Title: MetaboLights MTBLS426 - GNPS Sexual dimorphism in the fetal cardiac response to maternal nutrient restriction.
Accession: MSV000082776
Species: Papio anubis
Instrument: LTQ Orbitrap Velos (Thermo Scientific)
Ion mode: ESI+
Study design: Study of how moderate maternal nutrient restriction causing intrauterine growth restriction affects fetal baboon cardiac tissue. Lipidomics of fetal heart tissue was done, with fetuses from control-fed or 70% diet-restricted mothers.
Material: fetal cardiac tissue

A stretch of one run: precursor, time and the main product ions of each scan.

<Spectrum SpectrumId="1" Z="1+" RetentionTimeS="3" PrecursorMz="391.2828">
<mz>113.0788 148.9849 166.9558 171.2181 219.1596 225.1171 261.0116 279.2246 373.2271 383.1536</mz>
<intensity>25 100 38 3 4 5 19 82 10 3</intensity>
</Spectrum>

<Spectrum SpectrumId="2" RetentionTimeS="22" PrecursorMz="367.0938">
<mz>119.0912 137.0171 171.1529 213.2005 217.2128 259.3144 265.3182 270.1580 277.1917 307.1281 309.0660 323.3158 325.0520 325.9582 339.1220 340.1800 349.3879 355.4382</mz>
<intensity>5 4 4 9 4 6 6 5 5 11 100 15 9 4 5 10 33 7</intensity>
</Spectrum>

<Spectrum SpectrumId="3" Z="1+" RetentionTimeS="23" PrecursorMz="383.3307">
<mz>107.0810 135.0288 147.1922 157.0120 163.1584 175.2156 239.1518 284.9683 313.8661 321.2390 327.3471 340.1060 341.1372 355.2847 359.0914 365.2435 366.0994 375.3577</mz>
<intensity>13 11 10 10 19 14 17 9 17 14 21 15 14 11 12 100 18 13</intensity>
</Spectrum>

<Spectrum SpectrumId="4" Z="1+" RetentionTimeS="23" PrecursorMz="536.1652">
<mz>221.0715 280.9978 299.0460 311.2086 313.1786 327.3214 359.2733 411.4070 413.4589 415.0326 432.8498 461.4154 473.1712 477.4489 503.1787 518.2908 519.1866</mz>
<intensity>6 44 15 5 4 7 7 3 5 6 3 11 9 16 80 23 100</intensity>
</Spectrum>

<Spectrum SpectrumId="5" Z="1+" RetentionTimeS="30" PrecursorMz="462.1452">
<mz>155.1601 179.9553 233.0586 320.3786 340.2080 354.3330 383.2260 386.2051 401.0828 401.9386 402.7361 404.0169 417.2686 418.3442 419.6633 420.8136 445.0713 445.8200</mz>
<intensity>10 5 6 4 6 6 8 4 5 6 5 7 12 8 6 11 100 11</intensity>
</Spectrum>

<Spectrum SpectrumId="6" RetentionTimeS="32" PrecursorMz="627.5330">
<mz>149.1761 171.1819 213.1688 221.2805 227.2185 269.3121 339.3944 341.3526 342.1421 429.1189 435.4521 452.2739 509.0817 529.4002 565.0877 596.5601 610.3091 611.1086</mz>
<intensity>6 9 9 5 7 10 6 100 5 6 7 4 5 10 8 6 17 5</intensity>
</Spectrum>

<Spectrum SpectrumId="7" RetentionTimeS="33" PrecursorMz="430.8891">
<mz>208.9466 211.1779 318.9757 320.9914 335.1473 341.1356 342.1916 359.1756 361.2776 370.4477 371.0822 373.1616 384.7766 389.0873 401.1390 412.6652 414.3446 418.3865</mz>
<intensity>97 17 94 100 17 22 25 22 22 21 18 24 33 27 19 47 33 29</intensity>
</Spectrum>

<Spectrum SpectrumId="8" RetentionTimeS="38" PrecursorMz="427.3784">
<mz>101.1238 111.0525 128.9940 141.1387 185.2119 203.0869 269.1786 281.0642 287.2471 313.3794 315.3150 329.2352 363.0872 366.9267 409.1694 410.1897</mz>
<intensity>4 4 20 6 5 3 100 5 40 7 12 4 6 4 6 6</intensity>
</Spectrum>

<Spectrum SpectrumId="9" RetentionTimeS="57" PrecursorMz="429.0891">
<mz>82.9696 165.1216 208.9616 227.2065 269.3336 270.3373 283.2406 318.9808 321.0913 341.1496 358.9139 369.1602 371.0650 385.0702 394.0260 397.3253 402.2849 411.2071</mz>
<intensity>20 34 20 18 13 16 14 92 22 100 41 28 18 26 29 18 26 45</intensity>
</Spectrum>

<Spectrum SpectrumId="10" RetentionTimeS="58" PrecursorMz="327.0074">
<mz>113.0661 124.9404 133.0680 174.9767 177.2092 181.2238 183.1743 229.2428 238.1528 251.0287 269.1935 285.2201 309.2031</mz>
<intensity>8 3 8 8 6 4 4 11 6 100 9 6 19</intensity>
</Spectrum>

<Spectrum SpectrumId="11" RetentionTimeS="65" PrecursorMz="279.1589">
<mz>139.1356 148.9974 167.0409 203.8368 205.1091 223.1013 237.9572 243.1891 261.1467 261.9535</mz>
<intensity>3 14 13 5 100 7 3 8 18 3</intensity>
</Spectrum>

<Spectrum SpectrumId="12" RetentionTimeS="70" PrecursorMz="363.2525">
<mz>147.0236 148.9549 179.0967 187.1599 242.0270 247.1462 262.9784 303.0953 307.1381 316.9476 318.2980 319.0906 321.9916 331.1308 337.8896 339.8599 345.1951 346.0430</mz>
<intensity>8 17 6 9 8 14 9 23 9 10 12 8 16 9 15 16 100 22</intensity>
</Spectrum>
